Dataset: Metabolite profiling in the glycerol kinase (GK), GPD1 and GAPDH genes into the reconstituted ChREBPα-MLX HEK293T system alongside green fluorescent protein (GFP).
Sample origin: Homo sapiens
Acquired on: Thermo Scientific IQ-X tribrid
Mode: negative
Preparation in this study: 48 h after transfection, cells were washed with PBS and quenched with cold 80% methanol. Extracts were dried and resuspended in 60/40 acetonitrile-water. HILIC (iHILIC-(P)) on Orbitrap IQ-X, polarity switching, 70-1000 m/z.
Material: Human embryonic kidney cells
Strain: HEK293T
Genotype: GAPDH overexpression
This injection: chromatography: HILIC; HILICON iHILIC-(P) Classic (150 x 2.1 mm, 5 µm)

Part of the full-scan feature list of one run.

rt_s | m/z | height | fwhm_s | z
355 | 292.104 | 9.1e4 | 8 | -
355 | 228.010 | 5.7e4 | 14 | -
355 | 332.016 | 4.6e4 | 14 | -
355 | 275.070 | 4.5e4 | 6 | -
355 | 177.057 | 4.0e4 | 9 | -
355 | 165.019 | 3.2e4 | 9 | -
355 | 152.048 | 2.6e4 | 6 | -
355 | 230.007 | 2.2e4 | 12 | -
355 | 276.091 | 1.2e4 | 9 | -
355 | 162.023 | 1.2e4 | 17 | -
357 | 217.083 | 1.1e5 | 11 | -
357 | 216.099 | 8.1e4 | 12 | 1
357 | 185.022 | 4.3e4 | 11 | -
357 | 450.173 | 3.7e4 | 8 | -
357 | 217.108 | 3.2e4 | 6 | -
357 | 259.059 | 2.5e4 | 14 | -
357 | 378.097 | 2.4e4 | 6 | -
357 | 276.126 | 2.2e4 | 6 | -
357 | 143.071 | 2.1e4 | 9 | -
357 | 373.984 | 1.7e4 | 11 | -
357 | 340.998 | 1.6e4 | 6 | -
357 | 356.146 | 1.6e4 | 8 | -
357 | 265.015 | 1.5e4 | 6 | -
357 | 259.076 | 1.5e4 | 8 | -
357 | 153.001 | 1.3e4 | 8 | -
357 | 165.837 | 1.3e4 | 25 | -
357 | 255.110 | 1.2e4 | 12 | -
357 | 410.989 | 1.2e4 | 16 | -
358 | 286.912 | 1.6e5 | 35 | -
358 | 232.924 | 9.9e4 | 34 | -
358 | 209.934 | 8.8e4 | 49 | -
358 | 211.931 | 3.3e4 | 49 | -
358 | 404.167 | 3.3e4 | 15 | 1
358 | 187.061 | 2.9e4 | 9 | -
358 | 229.108 | 2.3e4 | 17 | -
358 | 270.898 | 2.0e4 | 11 | -
358 | 209.994 | 2.0e4 | 8 | -
358 | 277.086 | 1.7e4 | 12 | -
358 | 314.905 | 1.7e4 | 9 | -
358 | 254.103 | 1.5e4 | 11 | -
358 | 440.144 | 1.5e4 | 17 | -
358 | 214.049 | 1.4e4 | 15 | -
358 | 224.093 | 1.4e4 | 12 | -
358 | 234.931 | 1.4e4 | 9 | -
358 | 199.054 | 1.3e4 | 8 | -
358 | 548.203 | 1.3e4 | 8 | -
358 | 413.204 | 1.2e4 | 11 | -
358 | 346.878 | 1.1e4 | 11 | -
360 | 175.072 | 1.6e5 | 11 | 1
360 | 288.909 | 6.9e4 | 32 | -
360 | 116.075 | 4.7e4 | 11 | -
360 | 268.901 | 4.5e4 | 11 | -
360 | 312.908 | 4.0e4 | 9 | -
360 | 502.215 | 3.5e4 | 8 | -
360 | 315.131 | 3.0e4 | 8 | -
360 | 319.097 | 3.0e4 | 9 | -
360 | 336.898 | 2.9e4 | 8 | -
360 | 303.120 | 2.7e4 | 11 | -
360 | 287.911 | 2.6e4 | 35 | -
360 | 211.991 | 1.7e4 | 8 | -
360 | 265.093 | 1.7e4 | 8 | -
360 | 364.889 | 1.5e4 | 31 | -
360 | 233.924 | 1.3e4 | 37 | -
360 | 263.055 | 1.2e4 | 6 | -
360 | 311.912 | 1.2e4 | 8 | -
361 | 293.114 | 9.6e4 | 8 | 1
361 | 238.039 | 7.4e4 | 11 | -
361 | 249.055 | 3.5e4 | 9 | -
361 | 78.986 | 3.4e4 | 9 | -
361 | 216.010 | 2.4e4 | 8 | -
361 | 362.103 | 1.6e4 | 6 | -
361 | 221.082 | 1.6e4 | 8 | -
361 | 114.002 | 1.3e4 | 24 | -
361 | 340.033 | 1.3e4 | 6 | -
363 | 125.036 | 8.1e4 | 8 | -
363 | 272.036 | 7.0e4 | 8 | -
363 | 81.046 | 6.9e4 | 8 | -
363 | 260.089 | 6.0e4 | 9 | -
363 | 162.041 | 4.3e4 | 9 | -
363 | 232.082 | 4.0e4 | 8 | -
363 | 246.080 | 3.7e4 | 8 | -
363 | 361.007 | 3.5e4 | 8 | -
363 | 274.033 | 2.4e4 | 9 | -
363 | 110.061 | 2.4e4 | 9 | -
363 | 299.136 | 1.9e4 | 11 | -
363 | 201.124 | 1.7e4 | 9 | -
363 | 316.151 | 1.7e4 | 12 | -
363 | 150.023 | 1.5e4 | 18 | -
364 | 297.004 | 6.5e4 | 8 | -
364 | 279.099 | 4.9e4 | 12 | -
364 | 289.086 | 3.5e4 | 8 | -
364 | 305.081 | 3.2e4 | 6 | -
364 | 158.046 | 3.0e4 | 12 | -
364 | 337.086 | 1.8e4 | 11 | -
364 | 290.070 | 1.7e4 | 9 | -
364 | 292.072 | 1.7e4 | 9 | -
366 | 293.068 | 6.1e4 | 9 | -
366 | 273.098 | 2.4e4 | 12 | -
366 | 257.103 | 1.2e4 | 16 | -
367 | 187.097 | 1.4e5 | 7 | -
